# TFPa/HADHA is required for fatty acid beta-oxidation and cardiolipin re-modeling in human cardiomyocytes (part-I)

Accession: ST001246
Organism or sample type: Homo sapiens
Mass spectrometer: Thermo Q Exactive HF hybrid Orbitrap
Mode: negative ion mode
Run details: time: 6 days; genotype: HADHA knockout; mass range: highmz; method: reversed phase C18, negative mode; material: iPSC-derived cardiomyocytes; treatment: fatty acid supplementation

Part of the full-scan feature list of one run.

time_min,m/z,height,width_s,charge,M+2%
5.94,1235.748,1.9e4,4,1,-
5.94,1632.213,7.8e4,2,1,-
5.94,1648.237,4.3e4,2,-,-
5.95,1565.227,1.1e5,2,1,48
5.95,1647.235,4.0e4,3,-,-
5.95,1642.143,1.7e4,4,1,-
5.95,1462.120,1.2e5,3,1,-
5.95,1571.138,8.8e4,4,-,-
5.95,1650.189,8.3e4,3,-,-
5.95,1592.242,5.5e4,2,1,-
5.95,1652.190,4.8e4,3,-,-
5.95,1666.191,4.5e4,9,-,-
5.95,1550.135,4.3e4,7,1,-
5.95,1637.189,3.8e4,3,-,-
5.95,1591.239,3.1e4,3,-,-
5.95,1578.161,2.4e4,13,-,-
5.95,1649.236,2.2e4,2,-,-
5.95,1660.243,2.2e4,3,-,-
5.95,1614.133,2.0e4,1,-,-
5.95,1663.239,2.0e4,2,-,-
5.95,1673.249,1.8e4,2,1,60
5.96,1497.905,3.7e4,4,1,40
5.96,1602.171,2.7e4,4,-,-
5.96,1604.183,2.6e4,6,-,-
5.96,1575.128,2.0e4,7,-,-
5.96,1653.172,2.4e4,3,-,-
5.96,1491.151,1.3e5,4,1,-
5.96,1651.191,7.3e4,3,-,-
5.96,1667.183,3.3e4,4,-,-
5.96,1561.179,2.6e4,1,-,-
5.96,1603.179,2.6e4,4,-,-
5.97,1623.169,2.1e4,4,-,-
5.98,1586.188,8.1e4,3,1,-
5.98,1676.207,7.0e4,3,1,58
5.98,1354.124,5.1e4,3,1,46
5.98,1265.846,2.9e4,4,1,-
5.98,1699.265,2.5e4,3,1,-
5.98,1668.177,2.0e4,4,1,-
5.98,1597.156,5.8e4,4,1,-
5.98,1564.223,2.6e4,1,-,-
